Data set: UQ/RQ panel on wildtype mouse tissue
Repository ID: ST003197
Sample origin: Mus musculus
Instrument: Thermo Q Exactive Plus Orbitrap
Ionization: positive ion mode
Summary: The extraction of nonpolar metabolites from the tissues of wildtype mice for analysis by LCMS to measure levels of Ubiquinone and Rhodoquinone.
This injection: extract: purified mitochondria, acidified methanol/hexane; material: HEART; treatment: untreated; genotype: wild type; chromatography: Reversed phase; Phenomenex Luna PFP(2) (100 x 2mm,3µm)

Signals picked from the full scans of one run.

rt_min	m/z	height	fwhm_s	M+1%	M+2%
9.80	891.468	2.0e4	7	-	-
9.80	863.564	3.3e4	66	-	-
9.80	878.489	2.6e4	4	-	-
9.80	842.571	2.5e4	14	-	-
9.80	917.470	2.0e4	2	-	-
9.80	701.514	1.8e4	7	58	-
9.80	816.558	1.7e4	3	-	-
9.80	842.455	1.7e4	2	-	-
9.80	851.484	1.6e4	4	-	-
9.81	625.518	4.8e4	14	-	-
9.81	926.514	3.1e4	10	-	-
9.81	844.621	2.7e4	13	-	-
9.81	616.187	2.7e4	3	33	-
9.81	742.540	2.8e4	8	-	-
9.81	756.549	1.7e4	2	-	-
9.81	850.476	2.5e4	5	-	-
9.81	899.474	1.7e4	2	-	-
9.82	865.589	2.6e4	22	-	-
9.82	960.557	2.5e4	10	-	-
9.82	876.499	3.6e4	7	54	74
9.82	847.626	2.1e4	14	-	-
9.83	864.588	2.7e4	7	-	-
9.83	866.439	1.9e4	5	-	-
9.83	920.499	1.7e4	3	-	-
9.83	817.681	3.1e4	4	-	-
9.83	977.462	2.9e4	9	59	-
9.83	890.467	2.4e4	5	-	-
9.83	835.512	1.6e4	2	-	-
9.83	844.474	4.8e4	12	-	-
9.83	880.441	2.4e4	7	-	-
9.83	607.557	2.3e4	15	-	-
9.83	778.566	1.9e4	2	-	-
9.83	934.538	1.8e4	7	-	-
9.83	903.561	1.6e4	11	-	-
9.84	866.454	1.9e4	5	-	-
9.85	917.478	2.3e4	7	-	-
9.85	978.475	1.7e4	1	-	-
9.85	939.480	2.6e4	9	-	-
9.85	817.691	2.5e4	1	-	-
9.85	854.404	1.6e4	1	-	-
9.85	945.494	4.1e4	4	-	-
9.85	886.539	2.3e4	3	-	-
9.85	854.427	1.8e4	2	-	-
9.86	860.528	1.9e4	2	-	-
9.86	866.603	1.8e4	3	-	-
9.87	828.532	2.0e4	3	-	-
9.87	816.563	2.2e4	4	-	-
9.87	882.608	1.7e4	4	-	-
9.87	820.593	1.8e4	8	-	-
9.88	946.549	2.0e4	2	-	-
9.88	842.436	1.7e4	4	-	-
9.88	770.571	2.0e4	9	-	-
9.89	931.517	1.8e4	7	-	-
9.91	876.515	2.1e4	3	-	-
9.92	944.502	3.8e4	3	-	-
9.92	908.649	2.0e4	4	-	-
9.93	814.558	5.7e4	1	-	-
9.93	817.698	2.2e4	2	-	-
9.94	831.568	1.7e4	21	-	-
9.94	931.512	2.3e4	2	-	-
9.94	742.539	2.3e4	8	-	-
9.94	832.655	1.6e4	2	-	-
9.95	864.579	1.8e4	7	-	-
9.96	817.683	2.4e4	3	-	-
9.96	880.620	3.6e4	12	-	-
9.96	872.633	2.1e4	4	-	-
9.96	816.558	1.8e4	7	-	-
9.97	907.637	3.4e4	11	53	-
9.97	926.542	2.1e4	2	-	-
9.97	801.673	1.7e4	8	-	-
9.98	944.502	2.6e4	3	-	-
9.98	817.698	2.1e4	3	-	-
9.98	874.722	1.6e4	4	-	-
9.98	932.514	1.7e4	2	-	-
9.99	876.559	1.6e4	1	-	-
9.99	810.590	4.9e4	1	-	-
10.00	907.615	1.9e4	1	-	-
10.01	848.653	2.0e4	8	-	-
10.01	858.519	5.8e4	5	83	-
10.01	833.684	2.0e4	4	-	-
10.02	866.595	1.9e4	19	-	-
10.02	857.509	1.8e4	3	-	-
10.02	912.573	3.9e4	6	-	-
10.02	862.549	3.6e4	5	-	-
10.02	881.488	3.3e4	3	-	-
10.02	934.574	2.8e4	2	65	-
10.02	913.591	2.2e4	2	44	-
10.02	876.581	2.0e4	1	-	-
10.02	884.541	1.6e4	4	-	-
10.02	697.479	2.1e4	5	-	-
10.02	837.681	2.0e4	3	-	-
10.02	922.724	1.8e4	4	54	-
10.02	832.511	1.6e4	2	-	-
10.02	885.556	4.7e4	17	-	-
10.02	809.585	4.6e4	5	-	-
10.02	832.658	3.1e4	4	53	-
10.02	886.544	3.0e4	10	-	-
10.02	856.497	2.8e4	3	-	-
10.02	934.587	2.5e4	2	73	46
10.03	828.545	6.5e4	6	53	-
10.03	860.520	2.5e4	17	-	-
10.03	756.554	2.4e4	8	-	-
10.03	844.620	1.6e4	2	-	-
10.03	861.536	1.7e4	8	-	-
10.04	835.512	2.8e4	2	-	-
10.04	876.571	2.2e4	1	60	-
10.04	619.309	1.6e4	2	-	-
10.04	811.602	2.8e4	3	-	-
10.04	771.505	2.4e4	5	-	-
10.05	817.676	1.9e4	2	-	-
10.06	834.500	3.1e4	1	-	-
10.06	864.604	1.8e4	1	-	-
10.06	877.555	1.7e4	2	-	-
10.06	925.516	5.9e4	6	61	-
10.06	926.533	2.9e4	3	70	-
10.07	947.501	2.0e4	3	-	-
10.07	881.601	1.7e4	2	-	-
10.07	876.560	2.2e4	2	-	-
10.08	860.513	1.6e4	2	-	-
10.09	817.686	2.3e4	4	-	-
10.09	864.587	2.0e4	3	-	-
10.10	864.603	1.9e4	1	-	-
10.10	816.702	5.3e4	13	-	-
10.11	876.551	1.9e4	20	-	-
10.11	800.665	1.8e4	7	-	-
10.12	801.678	1.8e4	4	-	-
10.12	907.624	3.5e4	33	-	-
10.12	926.522	1.8e4	1	-	-
10.12	693.526	1.6e4	28	36	-
10.12	724.529	1.7e4	4	-	-
10.12	944.479	1.6e4	2	-	-
10.12	794.563	2.4e4	15	-	-
10.13	832.578	2.1e4	5	-	-
10.13	826.686	2.0e4	3	-	-
10.14	776.552	1.9e4	9	-	-
10.14	926.542	1.8e4	1	-	-
10.14	844.599	2.3e4	8	-	-
10.15	872.630	2.1e4	22	-	-
10.15	926.529	1.9e4	2	-	-
10.15	842.565	1.7e4	3	-	-
10.15	944.497	1.9e4	2	-	-
10.16	865.584	2.3e4	14	-	-
10.16	811.588	2.8e4	13	-	-
10.17	908.643	1.9e4	9	-	-
10.17	601.522	1.8e4	10	-	-
10.17	820.593	1.7e4	12	-	-
10.17	858.516	1.7e4	2	-	-
10.17	826.674	1.7e4	15	68	-
10.17	748.514	1.7e4	2	-	-
10.17	817.692	2.5e4	3	-	-
10.18	864.591	1.8e4	2	-	-
10.18	623.504	2.2e4	14	-	-
10.19	708.503	2.3e4	10	-	-
10.20	817.682	2.4e4	1	-	-
10.20	800.663	1.9e4	20	-	-
10.20	832.581	2.3e4	2	-	-
10.21	908.643	2.1e4	10	-	-
10.22	831.566	1.6e4	7	-	-
10.23	858.512	2.0e4	3	-	-
10.23	816.704	6.0e4	7	-	-
10.23	801.680	2.0e4	12	-	-
10.23	776.558	1.7e4	3	-	-
10.24	631.555	2.0e4	37	-	-
10.24	926.521	1.8e4	41	-	-
10.24	834.241	2.0e4	54	-	-
10.24	844.595	1.9e4	1	-	-
10.24	874.721	1.7e4	4	-	-
10.24	620.437	2.0e4	9	-	-
10.24	881.617	2.4e4	50	-	-
10.24	816.557	1.7e4	12	-	-
10.25	816.682	5.7e4	1	43	-
10.26	813.675	4.3e4	22	-	-
10.26	801.675	1.6e4	1	-	-
10.27	844.618	2.1e4	3	-	-
10.27	649.519	1.6e4	12	-	-
10.28	813.548	4.9e4	1	-	-
10.28	886.543	1.7e4	12	-	-
10.28	844.598	2.1e4	1	-	-
10.30	817.698	2.3e4	4	-	-
10.32	816.704	6.3e4	6	-	-
10.32	928.772	2.1e4	21	-	-
10.32	864.585	1.6e4	8	-	-
10.32	844.619	2.1e4	1	-	-
10.33	813.524	5.5e4	4	-	-
10.33	811.593	3.1e4	6	-	-
10.33	817.684	2.3e4	2	-	-
10.34	794.566	2.3e4	43	-	-
10.34	680.486	1.8e4	8	57	-
10.34	776.557	1.6e4	7	-	-
10.36	844.599	1.9e4	3	-	-
10.38	811.593	3.0e4	9	-	-
10.38	854.577	1.6e4	22	-	-
10.38	801.684	1.6e4	1	-	-
10.38	866.591	1.8e4	8	-	-
10.39	874.745	1.7e4	4	-	-
10.40	820.594	1.7e4	26	-	-
10.40	813.524	4.9e4	2	-	-
10.41	801.678	1.9e4	12	-	-
10.42	839.548	2.5e4	52	-	-
10.42	908.645	1.6e4	4	-	-
